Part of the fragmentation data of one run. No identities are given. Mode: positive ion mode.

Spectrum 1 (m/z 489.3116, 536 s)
95.0831 [8]; 121.1111 [9]; 124.0713 [7]; 129.0694 [8]; 133.0632 [7]; 135.1165 [12]; 176.1506 [8]; 189.1568 [7]; 197.1208 [7]; 205.1210 [9]; 211.0855 [7]; 212.0975 [7]; 228.2407 [8]; 237.1064 [10]; 259.8333 [8]; 267.1742 [7]; 283.2522 [7]; 283.2889 [8]; 307.1120 [8]; 318.0251 [7]; 432.3383 [8]; 489.3114 [100]

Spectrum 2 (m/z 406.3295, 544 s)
93.0704 [57]; 95.0960 [57]; 105.0752 [56]; 120.0437 [60]; 170.0777 [43]; 170.9732 [44]; 172.0771 [48]; 178.0844 [46]; 182.0814 [66]; 183.1010 [58]; 184.0742 [47]; 186.0121 [56]; 195.0915 [100]; 263.0764 [46]; 277.0304 [45]; 289.2418 [44]; 300.0649 [48]; 343.1911 [62]; 345.3229 [46]; 360.3205 [79]; 388.1616 [46]; 388.3418 [49]

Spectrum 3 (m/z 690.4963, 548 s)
121.1023 [28]; 126.1145 [21]; 184.0750 [35]; 195.9754 [22]; 219.2554 [20]; 233.1759 [25]; 255.0968 [21]; 280.2625 [28]; 298.1569 [23]; 303.2101 [23]; 353.2338 [39]; 395.2749 [26]; 547.4728 [90]; 548.4757 [38]; 551.5049 [41]; 552.5029 [28]; 577.5143 [25]; 686.4474 [26]; 687.4373 [35]; 687.4774 [27]; 688.4838 [30]; 690.4999 [100]

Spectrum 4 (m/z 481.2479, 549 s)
98.9215 [12]; 122.0668 [10]; 127.0225 [10]; 162.9091 [10]; 167.0350 [10]; 180.0635 [10]; 208.1040 [11]; 209.0802 [11]; 242.2178 [10]; 252.2631 [9]; 256.2569 [10]; 275.0951 [11]; 302.0102 [12]; 334.3082 [9]; 349.1420 [10]; 407.2522 [10]; 408.2517 [11]; 425.1394 [15]; 425.1835 [23]; 426.1863 [13]; 439.3058 [10]; 481.2501 [100]

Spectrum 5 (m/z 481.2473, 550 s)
83.0871 [14]; 91.0517 [15]; 123.1254 [14]; 133.1136 [12]; 156.1133 [10]; 157.1008 [11]; 158.1140 [10]; 159.0929 [13]; 173.0197 [12]; 213.0887 [10]; 242.2827 [14]; 275.0785 [13]; 283.2553 [11]; 343.1505 [12]; 353.2545 [12]; 405.2047 [12]; 409.3327 [10]; 411.1364 [10]; 425.1754 [12]; 426.2753 [12]; 455.3443 [16]; 481.2468 [100]

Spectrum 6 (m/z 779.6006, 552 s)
184.0718 [7]; 381.2974 [17]; 382.3027 [5]; 421.2917 [100]; 422.2939 [23]; 423.2975 [4]

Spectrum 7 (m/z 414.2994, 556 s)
105.0678 [12]; 119.0828 [12]; 143.0842 [12]; 158.0638 [22]; 177.1013 [14]; 182.9878 [12]; 184.0721 [13]; 185.8303 [13]; 186.0824 [14]; 260.1643 [24]; 264.2658 [19]; 265.2599 [12]; 271.1524 [13]; 276.0779 [12]; 288.1940 [100]; 289.2033 [20]; 290.2112 [17]; 316.2438 [15]; 325.9680 [12]; 339.2962 [14]; 381.2988 [14]; 396.2549 [13]

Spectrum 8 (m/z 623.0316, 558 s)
172.8496 [17]; 203.9722 [22]; 206.0956 [18]; 230.1152 [17]; 248.9806 [23]; 258.1663 [18]; 264.2703 [91]; 265.2806 [43]; 266.9237 [17]; 280.1590 [20]; 282.2775 [42]; 337.1232 [19]; 393.9750 [28]; 413.9806 [30]; 415.9644 [19]; 475.9939 [29]; 476.0840 [19]; 477.9875 [34]; 540.0052 [100]; 558.0241 [38]; 604.6090 [21]; 623.0356 [72]

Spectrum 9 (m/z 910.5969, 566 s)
59.9111 [16]; 96.0443 [16]; 123.1188 [16]; 126.9821 [17]; 162.0752 [67]; 167.9765 [18]; 184.0690 [25]; 237.1185 [15]; 247.1773 [16]; 268.0162 [16]; 274.9697 [17]; 283.0259 [17]; 291.1957 [20]; 305.9871 [29]; 577.5162 [100]; 577.6170 [15]; 577.8913 [15]; 578.5202 [21]; 629.5550 [19]; 795.5938 [16]; 845.5842 [15]; 910.5908 [29]

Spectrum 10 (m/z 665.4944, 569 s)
109.1085 [6]; 235.1301 [6]; 251.0428 [8]; 262.2518 [15]; 264.2715 [22]; 270.1783 [6]; 353.2269 [17]; 383.1428 [8]; 409.2511 [9]; 439.1997 [8]; 440.2155 [6]; 477.4214 [6]; 495.2646 [38]; 496.2711 [27]; 523.4651 [9]; 551.3304 [29]; 552.3295 [7]; 607.3927 [16]; 608.3927 [11]; 663.4201 [9]; 663.4568 [8]; 665.4930 [100]

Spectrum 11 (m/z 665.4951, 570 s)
115.9669 [6]; 163.1603 [7]; 242.2889 [7]; 262.2432 [10]; 264.2659 [9]; 353.2303 [11]; 353.2732 [7]; 383.1380 [7]; 390.4521 [7]; 439.2038 [11]; 439.2278 [8]; 469.3752 [7]; 495.2637 [38]; 496.2671 [27]; 497.2755 [8]; 523.4688 [8]; 551.3278 [26]; 552.3217 [18]; 607.3908 [23]; 608.4000 [10]; 663.4661 [8]; 665.4933 [100]

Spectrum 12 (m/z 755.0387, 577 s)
115.0773 [14]; 117.0915 [16]; 157.1059 [9]; 175.1367 [12]; 184.0739 [100]; 186.1231 [19]; 215.1445 [16]; 233.1738 [19]; 273.1912 [10]; 319.2209 [7]; 349.2609 [7]; 353.2670 [9]; 367.3165 [11]; 407.3154 [9]; 413.2650 [7]; 423.3228 [20]; 424.3271 [9]; 495.3986 [7]; 600.4623 [7]; 672.9067 [7]; 751.5984 [8]; 752.6641 [9]

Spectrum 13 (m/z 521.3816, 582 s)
94.8964 [13]; 97.0659 [12]; 111.0454 [12]; 125.1297 [15]; 170.1137 [13]; 184.1084 [16]; 209.1154 [13]; 214.8828 [16]; 222.1465 [14]; 248.2380 [13]; 256.9765 [12]; 272.1684 [16]; 340.3540 [13]; 362.3425 [12]; 368.3393 [15]; 369.3040 [14]; 378.2993 [16]; 404.3009 [12]; 405.2982 [20]; 407.1880 [13]; 519.4005 [14]; 521.3778 [100]

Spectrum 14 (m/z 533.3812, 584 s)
97.1021 [13]; 118.0483 [12]; 132.1018 [15]; 150.0996 [13]; 184.1218 [12]; 187.1579 [13]; 219.1666 [14]; 263.1601 [12]; 264.2720 [22]; 278.2764 [13]; 279.1220 [13]; 282.2746 [14]; 307.1165 [16]; 339.9140 [13]; 363.1701 [12]; 473.4119 [11]; 484.2952 [13]; 530.5386 [12]; 531.2394 [12]; 531.4837 [14]; 531.5206 [12]; 533.3771 [100]

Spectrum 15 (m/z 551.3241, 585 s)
123.0436 [7]; 142.9440 [10]; 233.1162 [6]; 236.1367 [7]; 250.2563 [15]; 251.0455 [8]; 264.2677 [50]; 265.2682 [12]; 266.2861 [6]; 270.2759 [11]; 278.2821 [8]; 279.2778 [10]; 282.2811 [14]; 312.2620 [9]; 335.1442 [7]; 438.3390 [6]; 513.8270 [6]; 534.5367 [6]; 535.4275 [6]; 549.2950 [7]; 549.3937 [10]; 551.3254 [100]

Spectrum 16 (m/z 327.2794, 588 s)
93.0120 [8]; 144.0729 [9]; 158.0867 [25]; 159.0711 [12]; 159.0912 [15]; 161.0748 [9]; 165.7938 [6]; 171.0923 [22]; 172.0728 [13]; 172.0985 [14]; 173.0903 [8]; 175.0257 [7]; 175.0665 [14]; 182.0937 [7]; 188.0685 [12]; 199.0652 [8]; 218.0737 [8]; 256.1805 [7]; 281.1382 [9]; 284.0254 [10]; 298.2632 [7]; 327.2768 [100]

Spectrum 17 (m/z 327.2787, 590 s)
81.0719 [8]; 109.0996 [6]; 132.0516 [11]; 132.0836 [6]; 144.0658 [6]; 158.0822 [23]; 159.0665 [6]; 159.0895 [18]; 160.0949 [7]; 171.0919 [18]; 172.0771 [18]; 175.0625 [11]; 177.1281 [7]; 184.0761 [8]; 184.1148 [8]; 185.1024 [7]; 188.0735 [7]; 188.1220 [6]; 190.0353 [8]; 207.2103 [7]; 235.2673 [6]; 327.2796 [100]

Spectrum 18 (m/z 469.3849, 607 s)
83.0872 [14]; 103.0524 [14]; 106.0483 [17]; 109.1038 [14]; 111.0433 [15]; 120.0850 [13]; 123.1211 [15]; 133.0289 [12]; 166.0884 [14]; 212.1063 [11]; 230.1126 [16]; 252.0580 [15]; 260.1658 [11]; 329.2248 [14]; 379.3651 [18]; 410.3471 [15]; 425.2092 [12]; 427.2612 [14]; 447.3167 [12]; 453.4209 [11]; 467.2641 [12]; 469.3839 [100]

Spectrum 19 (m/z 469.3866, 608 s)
83.0508 [17]; 104.0414 [10]; 110.0609 [12]; 110.1109 [12]; 125.0785 [12]; 172.0848 [12]; 176.0660 [11]; 187.0981 [11]; 195.1413 [11]; 211.1199 [11]; 232.1340 [16]; 270.1846 [12]; 270.2401 [11]; 297.8066 [10]; 316.2300 [12]; 327.2509 [13]; 412.3342 [12]; 428.2844 [11]; 459.7449 [12]; 467.4017 [14]; 467.5435 [17]; 469.3851 [100]

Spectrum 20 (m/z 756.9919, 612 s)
87.0453 [16]; 97.0111 [9]; 161.1380 [9]; 184.0736 [100]; 184.1166 [9]; 200.1205 [30]; 203.1281 [37]; 229.1503 [19]; 258.1628 [32]; 261.1692 [15]; 316.1999 [17]; 319.2114 [15]; 341.1983 [14]; 455.3320 [9]; 576.5499 [10]; 661.6091 [14]; 720.8522 [9]; 753.5887 [12]; 754.5206 [10]; 755.0117 [17]; 755.4579 [16]; 756.9930 [44]

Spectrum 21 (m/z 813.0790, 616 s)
87.0415 [18]; 101.0654 [14]; 101.1003 [12]; 117.0909 [17]; 150.0901 [12]; 175.1340 [17]; 176.1322 [17]; 184.0738 [100]; 185.1214 [11]; 207.1331 [12]; 215.1468 [12]; 233.1754 [27]; 264.2659 [13]; 421.2670 [13]; 447.3293 [12]; 616.5864 [17]; 634.6127 [22]; 635.6203 [13]; 797.6725 [17]; 809.6078 [12]; 809.6505 [11]; 810.4883 [13]

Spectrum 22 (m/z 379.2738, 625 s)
137.0573 [10]; 153.1151 [10]; 169.0745 [12]; 172.0744 [15]; 182.0833 [12]; 183.0544 [18]; 183.0929 [10]; 191.9859 [10]; 196.1021 [22]; 197.0677 [10]; 197.1057 [9]; 206.0825 [18]; 208.0996 [25]; 209.1019 [10]; 211.0894 [26]; 212.0974 [11]; 224.0946 [10]; 225.2056 [9]; 252.1620 [9]; 266.1515 [11]; 362.2592 [9]; 379.2718 [100]

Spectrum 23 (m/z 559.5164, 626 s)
89.0597 [15]; 115.0738 [16]; 181.1159 [17]; 260.1697 [14]; 277.2488 [15]; 283.9550 [18]; 291.0940 [17]; 304.1799 [16]; 309.3256 [16]; 313.2713 [15]; 351.3367 [18]; 392.2571 [14]; 412.0801 [17]; 457.9184 [14]; 482.4422 [15]; 504.5112 [14]; 515.3188 [27]; 524.9083 [16]; 552.2440 [16]; 557.3757 [21]; 557.4481 [26]; 559.5115 [100]

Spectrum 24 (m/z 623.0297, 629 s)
125.9941 [15]; 151.1147 [13]; 168.9727 [14]; 248.9780 [22]; 254.9257 [14]; 260.1625 [17]; 264.2682 [100]; 265.2758 [29]; 266.2719 [15]; 331.9527 [17]; 341.2096 [16]; 341.3675 [13]; 427.3232 [13]; 455.9885 [16]; 473.2570 [13]; 475.9874 [17]; 477.9945 [30]; 540.0024 [38]; 541.0093 [17]; 558.0217 [28]; 620.4346 [19]; 623.0288 [50]

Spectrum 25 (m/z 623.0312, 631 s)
82.0648 [24]; 97.0620 [17]; 133.0908 [18]; 198.2136 [20]; 264.2701 [100]; 265.2684 [30]; 282.2748 [23]; 283.2868 [19]; 293.1871 [20]; 293.2722 [20]; 311.2587 [17]; 312.1712 [19]; 415.9689 [23]; 455.9896 [20]; 457.3107 [20]; 478.9864 [20]; 539.9990 [61]; 558.0255 [29]; 604.6050 [19]; 619.5829 [17]; 621.4788 [53]; 623.0324 [87]

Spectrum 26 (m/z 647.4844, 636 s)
82.0630 [13]; 147.1240 [15]; 165.1265 [14]; 250.2641 [13]; 257.2540 [13]; 262.2500 [32]; 263.0250 [13]; 264.2688 [100]; 280.2597 [14]; 282.2773 [46]; 335.2156 [14]; 337.2734 [13]; 389.2278 [13]; 390.3660 [13]; 549.4850 [13]; 577.4112 [14]; 596.3194 [14]; 607.3807 [13]; 607.4176 [14]; 630.6082 [31]; 645.4852 [37]; 647.4843 [79]

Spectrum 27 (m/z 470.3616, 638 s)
143.0889 [11]; 144.0371 [12]; 160.0344 [10]; 160.0697 [11]; 187.0899 [7]; 211.0997 [13]; 216.1054 [9]; 230.2511 [10]; 237.1827 [11]; 246.1408 [8]; 260.1632 [100]; 261.1692 [23]; 262.1646 [13]; 263.1794 [7]; 283.2619 [7]; 288.1912 [10]; 298.3661 [9]; 326.2976 [11]; 377.7712 [9]; 427.2648 [7]; 444.7636 [5]; 468.3606 [5]

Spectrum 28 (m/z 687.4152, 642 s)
82.9821 [11]; 110.1047 [9]; 151.1561 [9]; 159.1155 [9]; 164.0044 [9]; 210.1190 [10]; 218.0767 [10]; 221.2260 [9]; 259.1768 [10]; 265.2702 [8]; 271.1823 [9]; 314.2784 [9]; 333.1824 [9]; 426.8625 [12]; 545.4479 [9]; 547.5051 [9]; 549.4865 [48]; 550.4900 [23]; 669.6978 [9]; 685.3442 [10]; 685.5071 [10]; 687.4128 [100]

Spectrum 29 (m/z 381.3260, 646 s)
83.0509 [8]; 107.0887 [9]; 109.0664 [11]; 121.0660 [11]; 125.0941 [9]; 130.0672 [11]; 133.0999 [8]; 138.0458 [9]; 158.0832 [23]; 159.0912 [15]; 160.0949 [17]; 164.7971 [8]; 171.0925 [28]; 173.0798 [8]; 178.9981 [10]; 184.0733 [10]; 213.0394 [10]; 227.1532 [8]; 241.1682 [9]; 321.3089 [9]; 340.3580 [13]; 381.3250 [100]

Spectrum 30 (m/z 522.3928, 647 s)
62.9900 [6]; 86.0982 [6]; 101.0723 [4]; 109.0975 [5]; 132.0995 [5]; 162.0501 [5]; 186.0935 [5]; 211.7791 [5]; 211.8428 [5]; 215.1014 [5]; 250.0107 [5]; 259.7948 [5]; 260.1648 [100]; 261.1672 [20]; 280.2647 [4]; 284.2968 [4]; 376.3394 [5]; 383.1765 [5]; 470.6782 [5]; 520.5534 [4]

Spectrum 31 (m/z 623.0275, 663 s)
134.0901 [23]; 209.0973 [23]; 212.2335 [26]; 247.2461 [22]; 258.1526 [26]; 264.2639 [100]; 273.9619 [26]; 282.2775 [38]; 283.2749 [28]; 310.3228 [22]; 353.9573 [37]; 393.9677 [39]; 477.9686 [25]; 540.0074 [61]; 555.4299 [23]; 619.3723 [31]; 619.5203 [30]; 620.3715 [28]; 620.4706 [26]; 620.5265 [34]; 620.5598 [28]; 623.0344 [57]

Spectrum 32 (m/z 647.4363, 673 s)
82.0666 [16]; 109.0996 [13]; 111.1187 [12]; 121.0989 [17]; 131.0758 [11]; 161.1329 [13]; 213.0743 [11]; 252.2652 [12]; 253.2724 [22]; 259.0009 [12]; 263.2491 [12]; 264.2685 [100]; 265.2737 [18]; 282.2060 [14]; 282.2795 [24]; 384.3644 [11]; 518.4071 [16]; 587.5222 [11]; 628.6082 [15]; 630.6025 [13]; 645.5433 [19]; 647.4429 [40]

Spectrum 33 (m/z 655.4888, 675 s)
100.1113 [11]; 172.0641 [16]; 233.1682 [11]; 264.2449 [11]; 265.1634 [13]; 277.2191 [12]; 282.2827 [11]; 286.1803 [18]; 295.2157 [11]; 309.1789 [11]; 319.2249 [12]; 375.2519 [11]; 386.1747 [11]; 387.1715 [11]; 413.3362 [12]; 492.1356 [15]; 505.4316 [13]; 567.8574 [11]; 588.5311 [15]; 589.4827 [16]; 600.4914 [14]; 655.4910 [100]

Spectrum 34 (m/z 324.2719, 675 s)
98.0122 [9]; 98.8939 [9]; 99.0109 [30]; 100.0119 [11]; 107.1401 [13]; 112.0216 [11]; 159.0654 [14]; 162.8076 [9]; 172.0806 [11]; 173.0825 [9]; 183.0930 [9]; 184.0734 [10]; 186.0501 [11]; 196.1118 [9]; 211.0973 [9]; 226.1523 [9]; 229.1486 [10]; 232.0949 [9]; 270.1293 [9]; 293.1734 [9]; 297.9784 [8]; 324.2720 [100]

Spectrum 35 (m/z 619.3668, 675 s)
111.9963 [20]; 123.0460 [22]; 191.1550 [20]; 264.2705 [40]; 280.3290 [21]; 282.2772 [22]; 283.2956 [18]; 301.2092 [19]; 306.2081 [25]; 308.8155 [18]; 313.1905 [17]; 325.2154 [20]; 428.2765 [21]; 515.9161 [19]; 535.2977 [18]; 540.0016 [35]; 560.5106 [18]; 576.8694 [17]; 616.4962 [21]; 616.5477 [23]; 617.4009 [18]; 619.3649 [100]

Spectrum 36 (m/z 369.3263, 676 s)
100.0437 [6]; 143.0013 [5]; 146.0866 [6]; 147.0396 [6]; 158.0886 [5]; 158.1141 [6]; 160.1201 [6]; 171.0914 [7]; 172.1032 [6]; 173.1087 [6]; 173.1270 [6]; 175.0652 [8]; 182.0938 [6]; 187.0357 [5]; 189.0807 [5]; 209.0658 [5]; 272.1620 [5]; 312.3345 [6]; 324.3300 [8]; 367.2061 [5]; 367.3114 [5]; 369.3248 [100]

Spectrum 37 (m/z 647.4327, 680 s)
133.1001 [9]; 226.9516 [10]; 252.2681 [9]; 262.2494 [21]; 264.2695 [100]; 264.3067 [9]; 265.2674 [18]; 280.2696 [12]; 281.2589 [10]; 282.2772 [30]; 283.2761 [10]; 312.2490 [9]; 339.2975 [10]; 371.2364 [11]; 420.2767 [11]; 589.4680 [9]; 591.3745 [13]; 592.4820 [9]; 614.5887 [9]; 629.5914 [9]; 644.6094 [10]; 647.4307 [27]

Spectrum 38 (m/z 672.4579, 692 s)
118.9096 [13]; 137.9969 [13]; 216.9159 [13]; 221.1553 [14]; 259.1770 [19]; 264.2742 [15]; 275.1480 [17]; 276.1583 [23]; 325.2049 [17]; 337.2407 [12]; 386.1516 [17]; 399.3325 [14]; 427.2613 [13]; 429.2112 [13]; 585.5102 [13]; 616.4917 [15]; 629.2216 [14]; 629.3736 [100]; 630.3792 [71]; 647.3764 [12]; 669.5529 [16]; 670.4351 [23]

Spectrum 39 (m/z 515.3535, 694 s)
82.9422 [11]; 172.1188 [15]; 177.1704 [13]; 178.0923 [11]; 184.1084 [13]; 189.0720 [15]; 223.1877 [15]; 226.8374 [11]; 256.2664 [12]; 264.2643 [16]; 282.1758 [14]; 283.2579 [18]; 289.2047 [12]; 325.8430 [16]; 375.0949 [16]; 381.7926 [11]; 426.8050 [13]; 471.2736 [11]; 479.1516 [11]; 512.5021 [14]; 513.3412 [11]; 515.3504 [100]

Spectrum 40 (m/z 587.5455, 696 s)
90.9758 [18]; 124.0845 [8]; 125.0029 [10]; 176.1373 [11]; 253.1352 [9]; 260.1601 [12]; 281.2449 [15]; 313.1903 [13]; 326.1910 [12]; 359.2011 [14]; 390.2282 [9]; 418.2690 [10]; 459.3253 [9]; 525.2863 [14]; 555.4297 [11]; 568.5679 [11]; 584.4988 [21]; 584.5431 [9]; 585.4229 [9]; 585.5111 [21]; 585.6009 [13]; 587.5469 [100]

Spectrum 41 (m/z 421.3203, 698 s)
108.0578 [9]; 153.0243 [9]; 169.0761 [9]; 182.0779 [6]; 193.0480 [8]; 196.0981 [17]; 211.0828 [12]; 221.0489 [8]; 224.1006 [5]; 230.0796 [6]; 235.1151 [6]; 286.0764 [9]; 286.1504 [8]; 303.2139 [11]; 315.2098 [6]; 321.1454 [6]; 342.0913 [8]; 403.2992 [8]; 404.3215 [5]; 404.4494 [14]; 418.2168 [12]; 421.3229 [100]

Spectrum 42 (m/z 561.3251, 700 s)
199.0958 [12]; 264.2683 [73]; 265.2567 [14]; 265.2657 [13]; 265.2777 [24]; 272.1123 [12]; 281.2912 [18]; 282.2784 [16]; 283.2316 [17]; 283.2784 [12]; 310.3154 [14]; 327.3395 [13]; 333.0875 [13]; 359.1780 [13]; 387.9888 [13]; 515.3203 [18]; 542.4955 [13]; 558.3516 [15]; 558.4033 [14]; 559.3795 [79]; 559.5142 [61]; 561.3210 [100]

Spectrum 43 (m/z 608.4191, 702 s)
93.0658 [7]; 111.1208 [7]; 116.1168 [8]; 139.0684 [7]; 173.1531 [6]; 199.1831 [7]; 200.1212 [6]; 231.1993 [8]; 236.2348 [6]; 288.1172 [8]; 299.3010 [9]; 311.2972 [6]; 481.9448 [6]; 500.0075 [7]; 570.9929 [7]; 572.5614 [7]; 604.8640 [7]; 605.5536 [9]; 606.4814 [9]; 606.5258 [13]; 606.6519 [10]; 608.4192 [100]

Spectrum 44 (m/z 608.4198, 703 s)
77.9280 [7]; 87.0444 [6]; 97.0661 [8]; 99.0858 [8]; 153.0612 [7]; 214.0681 [8]; 227.1942 [9]; 264.2682 [15]; 265.2672 [6]; 270.0905 [8]; 282.2765 [7]; 293.2181 [8]; 297.3102 [9]; 313.2684 [10]; 353.2739 [7]; 371.3550 [7]; 429.2651 [7]; 488.3643 [8]; 572.4767 [11]; 603.6481 [7]; 605.5806 [7]; 608.4177 [100]

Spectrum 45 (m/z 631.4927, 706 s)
181.9491 [13]; 210.0443 [18]; 278.2429 [14]; 307.1725 [15]; 319.2210 [28]; 321.2308 [13]; 339.2880 [14]; 362.1967 [14]; 363.1644 [17]; 376.2489 [13]; 416.4907 [13]; 418.2558 [26]; 466.3672 [14]; 474.3128 [52]; 475.3159 [58]; 476.3243 [14]; 530.3771 [69]; 531.3811 [28]; 576.5025 [18]; 586.4404 [42]; 587.4398 [14]; 631.4889 [100]

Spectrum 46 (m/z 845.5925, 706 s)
169.0424 [4]; 182.1958 [5]; 200.1157 [4]; 238.2864 [5]; 258.1552 [10]; 260.1648 [100]; 261.1664 [15]; 261.2158 [4]; 262.1822 [6]; 324.3200 [4]; 568.5921 [4]; 586.4423 [5]

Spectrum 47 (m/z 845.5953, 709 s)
176.0767 [6]; 183.0849 [6]; 226.9422 [7]; 240.7721 [7]; 258.1495 [13]; 260.1632 [100]; 260.2083 [7]; 261.1714 [8]; 278.2593 [8]; 364.1725 [5]; 433.3473 [6]; 515.0090 [6]; 610.4108 [6]; 663.6312 [6]; 673.5718 [6]; 760.4760 [6]; 790.5446 [6]; 842.7064 [6]; 843.5267 [6]; 843.5585 [6]; 843.6247 [13]; 845.5961 [6]

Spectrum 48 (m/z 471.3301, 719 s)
104.9725 [11]; 200.9775 [11]; 237.1192 [8]; 241.2263 [15]; 379.3195 [9]; 386.9730 [10]; 397.2663 [10]; 424.2515 [11]; 443.1386 [12]; 444.8112 [8]; 469.4382 [8]; 471.3260 [100]

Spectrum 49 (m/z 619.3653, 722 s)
59.9311 [36]; 87.0432 [39]; 111.9920 [37]; 140.0733 [38]; 173.1032 [48]; 243.2849 [38]; 264.2661 [100]; 282.2723 [36]; 291.9422 [45]; 292.1868 [38]; 322.9711 [40]; 366.2766 [49]; 413.9663 [46]; 457.9818 [38]; 488.9605 [39]; 490.2875 [36]; 540.0059 [93]; 558.0173 [39]; 573.3527 [45]; 616.2239 [36]; 616.5780 [72]; 619.3671 [78]

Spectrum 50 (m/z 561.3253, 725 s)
175.0940 [15]; 258.1440 [13]; 265.1696 [14]; 271.2213 [12]; 281.2614 [13]; 282.2794 [14]; 308.2915 [14]; 308.3822 [14]; 309.2953 [12]; 327.3313 [27]; 431.1152 [13]; 501.3192 [14]; 515.3255 [15]; 516.3206 [21]; 526.4622 [14]; 531.6654 [14]; 533.3672 [14]; 535.5272 [14]; 558.3614 [12]; 559.3782 [100]; 559.5122 [64]; 561.3214 [91]

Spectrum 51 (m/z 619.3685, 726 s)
95.0862 [37]; 96.9210 [31]; 101.0602 [29]; 109.0974 [33]; 115.0098 [29]; 245.9443 [35]; 264.2665 [46]; 265.1437 [36]; 282.2827 [31]; 309.2800 [29]; 327.3336 [36]; 383.0012 [25]; 391.2497 [29]; 415.9669 [44]; 423.2679 [35]; 457.1826 [34]; 558.4788 [43]; 585.3986 [28]; 616.6042 [33]; 617.2559 [28]; 617.3884 [42]; 619.3696 [100]

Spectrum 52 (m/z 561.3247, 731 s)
158.9571 [18]; 163.1449 [17]; 191.0613 [21]; 240.9630 [15]; 250.2525 [14]; 266.9886 [16]; 267.2777 [15]; 301.1881 [23]; 308.2006 [20]; 310.3063 [24]; 325.3870 [19]; 457.2801 [16]; 469.3201 [19]; 473.2687 [17]; 516.3591 [19]; 519.3435 [16]; 558.5833 [15]; 558.9813 [16]; 559.3771 [52]; 559.4525 [20]; 559.5135 [34]; 561.3232 [100]

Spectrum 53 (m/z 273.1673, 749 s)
93.0561 [16]; 104.0519 [13]; 119.0742 [11]; 133.0562 [12]; 146.0614 [30]; 147.0662 [33]; 148.0923 [14]; 149.0833 [11]; 150.1021 [14]; 159.0663 [19]; 172.0739 [15]; 174.0525 [12]; 175.0633 [100]; 176.0675 [25]; 186.0542 [35]; 186.0845 [22]; 188.0706 [45]; 190.0845 [15]; 199.0595 [15]; 200.0688 [25]; 202.0840 [20]; 228.1054 [15]

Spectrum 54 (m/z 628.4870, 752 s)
191.1771 [7]; 203.1274 [9]; 243.2958 [7]; 256.0471 [10]; 260.1636 [8]; 337.0618 [7]; 418.2573 [9]; 489.0055 [8]; 544.5590 [8]; 560.5018 [100]; 561.5010 [37]; 561.5542 [8]; 562.4563 [8]; 562.5113 [7]; 564.5231 [7]; 564.6743 [8]; 565.2790 [7]; 606.3318 [9]; 609.3312 [7]; 625.3134 [9]; 625.9597 [7]; 626.6512 [8]

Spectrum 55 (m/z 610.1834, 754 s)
133.0998 [15]; 149.0472 [25]; 167.0550 [23]; 221.0841 [27]; 225.0862 [19]; 239.0936 [22]; 266.9942 [19]; 281.0502 [21]; 285.0108 [31]; 286.0110 [17]; 299.0601 [24]; 301.0616 [18]; 344.9868 [19]; 355.0237 [15]; 355.0703 [100]; 356.0677 [37]; 357.0675 [26]; 400.9828 [15]; 418.9966 [20]; 580.9438 [16]; 588.3699 [18]; 608.5356 [17]

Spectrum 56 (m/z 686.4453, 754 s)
131.0324 [12]; 131.1052 [12]; 136.0491 [11]; 145.0839 [14]; 261.0296 [14]; 264.2665 [11]; 400.2619 [11]; 414.7515 [12]; 417.2450 [14]; 434.2536 [13]; 545.4445 [11]; 549.4882 [25]; 554.3431 [12]; 560.4982 [100]; 561.4994 [44]; 562.5186 [16]; 606.5071 [13]; 653.4791 [11]; 683.6390 [11]; 684.5625 [18]; 684.6075 [11]; 686.4371 [19]

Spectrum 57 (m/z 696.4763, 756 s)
115.0740 [12]; 117.0893 [12]; 184.0682 [14]; 211.0569 [14]; 264.2704 [11]; 413.4620 [11]; 440.3694 [12]; 487.3149 [13]; 512.8781 [13]; 529.3270 [12]; 559.0392 [11]; 559.6269 [15]; 560.5026 [100]; 561.5068 [67]; 577.5330 [16]; 578.5336 [11]; 597.3641 [12]; 599.5022 [17]; 632.5473 [12]; 693.4536 [14]; 693.6131 [14]; 694.4698 [11]

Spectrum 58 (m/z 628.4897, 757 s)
85.1090 [4]; 95.0866 [4]; 173.1562 [4]; 181.0951 [5]; 189.9728 [5]; 265.2159 [5]; 279.1827 [4]; 282.2835 [5]; 313.2722 [6]; 365.2821 [5]; 407.2132 [4]; 457.3175 [5]; 462.9445 [4]; 487.3331 [4]; 542.4979 [6]; 548.6639 [4]; 560.5036 [100]; 560.5848 [11]; 561.5057 [47]; 562.5146 [11]; 563.5259 [4]; 625.2989 [8]

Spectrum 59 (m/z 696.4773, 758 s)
160.1406 [10]; 195.0587 [10]; 239.1961 [8]; 318.2776 [9]; 325.3095 [8]; 349.2738 [10]; 379.2809 [9]; 427.3238 [8]; 449.3717 [8]; 453.4389 [8]; 473.2102 [8]; 515.8773 [10]; 536.6982 [12]; 560.4180 [9]; 560.5024 [100]; 561.5069 [29]; 562.5143 [9]; 598.4762 [9]; 630.5200 [8]; 635.5615 [12]; 692.4419 [8]; 694.6265 [19]

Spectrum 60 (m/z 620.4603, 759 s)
80.9494 [10]; 82.9422 [12]; 210.9592 [9]; 250.2538 [11]; 264.2674 [30]; 265.1191 [10]; 313.3148 [10]; 333.9498 [10]; 383.3613 [11]; 457.9757 [10]; 466.2743 [9]; 479.4450 [11]; 540.0034 [20]; 557.9957 [10]; 560.5021 [100]; 561.5048 [25]; 562.5153 [13]; 616.5993 [12]; 617.4057 [10]; 617.9258 [11]; 618.5328 [10]; 618.6055 [14]

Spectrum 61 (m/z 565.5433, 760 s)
93.0679 [7]; 109.0646 [7]; 111.1169 [7]; 153.1350 [7]; 200.8593 [7]; 247.2438 [7]; 252.2671 [9]; 253.2739 [7]; 260.1674 [12]; 260.3085 [9]; 262.2555 [11]; 264.2695 [100]; 265.2743 [22]; 282.2822 [32]; 283.2779 [14]; 284.2809 [8]; 310.3138 [10]; 352.3446 [7]; 413.0667 [10]; 562.5065 [7]; 563.3252 [12]; 563.5308 [9]

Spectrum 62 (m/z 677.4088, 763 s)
87.0490 [14]; 148.0805 [10]; 208.9426 [10]; 264.2694 [12]; 266.2883 [12]; 278.2830 [11]; 383.3679 [12]; 417.2461 [12]; 537.3922 [17]; 541.3682 [11]; 549.2874 [11]; 549.6928 [12]; 560.4985 [37]; 561.5038 [24]; 567.3326 [19]; 577.5367 [13]; 631.4004 [11]; 674.5330 [11]; 674.5949 [10]; 675.4987 [10]; 675.6007 [17]; 677.4035 [100]

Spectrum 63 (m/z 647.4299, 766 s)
109.1040 [9]; 113.1333 [9]; 115.0773 [12]; 132.1022 [9]; 142.9421 [9]; 197.0822 [10]; 229.2213 [9]; 242.2864 [9]; 252.2662 [28]; 264.2674 [100]; 265.1964 [13]; 265.2876 [10]; 282.2786 [22]; 283.2895 [9]; 292.3033 [9]; 304.2639 [12]; 400.7484 [11]; 586.5093 [15]; 602.6038 [12]; 629.6165 [11]; 645.6107 [9]; 647.4293 [26]

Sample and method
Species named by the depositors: Homo sapiens
Acquired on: maXis
Preparation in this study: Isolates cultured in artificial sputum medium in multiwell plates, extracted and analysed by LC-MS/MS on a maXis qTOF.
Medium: artificial sputum medium
Material: culture
Dataset: CF Strains ASM Media
Tags: Cystic Fibrosis, isolates, pathogen
